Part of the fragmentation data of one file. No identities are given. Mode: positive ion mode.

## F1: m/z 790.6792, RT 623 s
Major, over 15% | 184.073
Minor, up to 15% | 86.096,185.077,186.078

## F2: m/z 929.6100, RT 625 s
Major, over 15% | 86.096,626.581,750.572,809.647,816.676
Minor, up to 15% | 75.920,190.823,221.185,380.816,423.875,548.028,590.320

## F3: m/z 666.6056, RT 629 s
Major, over 15% | 50.959,52.048,83.930,118.966,311.293,351.431,449.014

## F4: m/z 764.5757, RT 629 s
Major, over 15% | 102.128
Minor, up to 15% | 59.049,124.010,157.984,200.997,259.273,435.961,499.761,513.394

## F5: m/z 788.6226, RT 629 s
Major, over 15% | 184.073
Minor, up to 15% | 86.097,185.077

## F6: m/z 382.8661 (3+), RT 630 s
Major, over 15% | 164.930,262.906,266.878,284.889
Minor, up to 15% | 142.948,244.897,346.845,364.857,382.864

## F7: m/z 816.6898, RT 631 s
Major, over 15% | 184.073
Minor, up to 15% | 86.097

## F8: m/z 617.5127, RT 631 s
Major, over 15% | 617.510
Minor, up to 15% | 91.486,95.202,97.822,124.610,352.805

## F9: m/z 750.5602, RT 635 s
Major, over 15% | 88.112
Minor, up to 15% | 498.918

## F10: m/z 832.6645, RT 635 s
Major, over 15% | 832.662
Minor, up to 15% | 132.073,184.073,230.905,246.971

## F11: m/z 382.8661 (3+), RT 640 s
Major, over 15% | 164.930,262.907,266.878,284.889
Minor, up to 15% | 142.948,244.896,346.844,364.855,382.866

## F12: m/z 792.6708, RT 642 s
Major, over 15% | 184.074,262.254,264.268
Minor, up to 15% | 151.959,157.924,186.078,256.896,275.961,361.794,612.609,792.668

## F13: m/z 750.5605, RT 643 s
Major, over 15% | 88.112

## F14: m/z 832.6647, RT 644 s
Major, over 15% | 832.664
Minor, up to 15% | 59.050,184.073,223.262,542.200

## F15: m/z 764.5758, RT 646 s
Major, over 15% | 102.128
Minor, up to 15% | 99.073,158.125,308.122,389.068,540.453

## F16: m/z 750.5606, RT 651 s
Major, over 15% | 88.112
Minor, up to 15% | 570.055,685.519

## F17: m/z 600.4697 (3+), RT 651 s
Major, over 15% | 133.086,386.839,404.847,415.254
Minor, up to 15% | 157.496,177.112,193.591,284.890,368.830,500.458,600.470,828.307,1057.769,1602.782

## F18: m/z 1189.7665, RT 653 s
Major, over 15% | 274.969,339.289,577.521,613.250,851.479
Minor, up to 15% | 117.970,183.213,272.714,864.399,908.992

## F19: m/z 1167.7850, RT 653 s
Major, over 15% | 339.289,577.521
Minor, up to 15% | 91.030,95.085,109.102,157.963,159.993,272.134,635.223,683.191

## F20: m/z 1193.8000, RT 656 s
Major, over 15% | 339.290,603.535
Minor, up to 15% | 93.862,95.086,265.253,285.281,527.602,529.330,556.270,601.073,1103.084

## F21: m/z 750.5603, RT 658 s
Major, over 15% | 88.112
Minor, up to 15% | 275.999,409.484

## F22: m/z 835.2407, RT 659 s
Major, over 15% | 184.074,299.061,300.062,328.337,356.068,357.069,433.018,565.656,571.923,804.169

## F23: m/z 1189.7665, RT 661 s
Major, over 15% | 274.969,339.289,577.521,613.252
Minor, up to 15% | 244.947,256.959,309.965,587.233,595.241,1189.751

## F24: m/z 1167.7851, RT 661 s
Major, over 15% | 339.289,577.520
Minor, up to 15% | 81.070,95.085,97.101,239.236,265.252,603.533

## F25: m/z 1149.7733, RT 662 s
Major, over 15% | 577.521
Minor, up to 15% | 79.983,97.101,106.052,267.193,339.290,466.890,498.978

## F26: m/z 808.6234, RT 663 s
Major, over 15% | 94.113,142.948,361.274,448.356,540.371,732.536
Minor, up to 15% | 117.093

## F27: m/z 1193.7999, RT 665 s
Major, over 15% | 339.288,603.535
Minor, up to 15% | 95.086,109.102,265.252,538.988,619.720

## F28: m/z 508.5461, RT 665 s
Major, over 15% | 508.545
Minor, up to 15% | 52.025,88.961,116.110,138.942,234.974,287.342

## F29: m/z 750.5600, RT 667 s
Major, over 15% | 88.112

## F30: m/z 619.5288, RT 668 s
Major, over 15% | 619.527
Minor, up to 15% | 161.936,222.844,304.176,332.005,591.110

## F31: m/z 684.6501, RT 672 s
Major, over 15% | 95.085,191.929,199.203,207.805,280.263,306.830,316.287,634.302,648.626,666.640

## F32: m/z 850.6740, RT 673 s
Major, over 15% | 850.674
Minor, up to 15% | 93.026,109.867,185.003,230.945,230.977,242.852,614.079,756.224

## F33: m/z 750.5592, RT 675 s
Major, over 15% | 88.112
Minor, up to 15% | 268.735,709.373

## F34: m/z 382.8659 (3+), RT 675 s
Major, over 15% | 164.930,262.907,266.878,284.889
Minor, up to 15% | 142.948,244.896,346.846,364.855

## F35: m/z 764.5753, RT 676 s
Major, over 15% | 102.128
Minor, up to 15% | 77.096,128.009,142.949,149.088,221.866,330.758,341.109,548.432,568.769

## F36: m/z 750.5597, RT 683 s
Major, over 15% | 88.112
Minor, up to 15% | 102.128,672.248

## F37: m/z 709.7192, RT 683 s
Major, over 15% | 88.112
Minor, up to 15% | 51.937,151.835,338.216,541.145,552.333

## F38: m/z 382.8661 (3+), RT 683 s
Major, over 15% | 164.930,262.907,266.878,284.889
Minor, up to 15% | 142.948,244.897,346.844,364.856,382.866

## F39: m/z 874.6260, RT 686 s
Major, over 15% | 164.009,562.563,689.644,711.623,733.603
Minor, up to 15% | 74.974,106.977,134.963,153.101,424.497

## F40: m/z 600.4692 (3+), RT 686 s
Major, over 15% | 386.838,404.847,415.255
Minor, up to 15% | 133.085,177.112,284.889,358.577,412.440,518.711,520.731,589.230,600.470,759.848,1592.889

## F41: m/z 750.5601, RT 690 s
Major, over 15% | 88.112
Minor, up to 15% | 709.383

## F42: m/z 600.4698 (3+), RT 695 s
Major, over 15% | 386.837,404.848,415.255
Minor, up to 15% | 133.086,164.930,177.112,284.890,306.869,327.203,404.903,539.739,540.361,600.468,754.742

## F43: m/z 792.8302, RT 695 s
Major, over 15% | 88.112,705.718
Minor, up to 15% | 337.206,442.705,497.058,547.129,554.625

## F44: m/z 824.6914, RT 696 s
Major, over 15% | 184.073
Minor, up to 15% | 62.066,197.087,465.782

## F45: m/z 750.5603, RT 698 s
Major, over 15% | 88.112
Minor, up to 15% | 709.382

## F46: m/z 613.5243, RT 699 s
Major, over 15% | 55.018,89.006,143.016
Minor, up to 15% | 79.057,115.021,116.870,161.027,175.939,204.240,223.879,409.848

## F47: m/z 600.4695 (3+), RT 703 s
Major, over 15% | 133.086,386.835,404.848,415.254
Minor, up to 15% | 177.112,284.886,347.751,382.869,466.808,502.824,600.462,1056.807,1258.490,1455.066

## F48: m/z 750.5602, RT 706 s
Major, over 15% | 88.112
Minor, up to 15% | 578.608

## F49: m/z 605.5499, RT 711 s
Major, over 15% | 605.549
Minor, up to 15% | 91.368,115.001,150.573,168.764

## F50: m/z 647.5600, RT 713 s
Major, over 15% | 647.558
Minor, up to 15% | 59.049,113.016,385.230,441.291,591.392

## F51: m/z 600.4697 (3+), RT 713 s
Major, over 15% | 133.086,386.837,404.848,415.254
Minor, up to 15% | 177.112,271.369,284.887,327.202,413.487,545.207,600.467,1227.953,1509.912,1537.652

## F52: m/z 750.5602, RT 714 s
Major, over 15% | 88.112

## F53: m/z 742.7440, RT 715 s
Major, over 15% | 510.766,528.779,546.785
Minor, up to 15% | 109.150,113.848,178.936,223.172,314.356,426.831,448.812,576.801

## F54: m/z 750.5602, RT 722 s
Major, over 15% | 88.112
Minor, up to 15% | 371.653

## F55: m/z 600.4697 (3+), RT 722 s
Major, over 15% | 133.086,386.836,404.848,415.254
Minor, up to 15% | 177.112,204.653,221.138,274.781,284.889,502.825,600.468,776.399,1270.045

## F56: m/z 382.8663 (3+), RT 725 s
Major, over 15% | 164.930,262.907,266.879,284.889
Minor, up to 15% | 91.375,142.948,244.897,346.847,364.855,382.866

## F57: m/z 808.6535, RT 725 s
Major, over 15% | 195.036,264.268,614.620
Minor, up to 15% | 103.967,117.143,119.905,134.175,285.827,662.357,756.799,803.759

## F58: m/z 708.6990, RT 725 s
Major, over 15% | 59.061
Minor, up to 15% | 253.093,551.334,607.389,657.922,663.449

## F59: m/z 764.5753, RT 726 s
Major, over 15% | 102.128
Minor, up to 15% | 214.841,274.127,589.249,634.237

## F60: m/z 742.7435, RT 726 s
Major, over 15% | 510.769,528.777,546.788
Minor, up to 15% | 198.953,261.140,329.234,373.871

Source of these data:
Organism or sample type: Homo sapiens
Mass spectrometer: Thermo Q Exactive Orbitrap
Strain: LNCaP AI
Material: LNCaP AI cells
Method: positive polarity, reversed-phase C18
Extract: butanol-methanol (1:1)
Run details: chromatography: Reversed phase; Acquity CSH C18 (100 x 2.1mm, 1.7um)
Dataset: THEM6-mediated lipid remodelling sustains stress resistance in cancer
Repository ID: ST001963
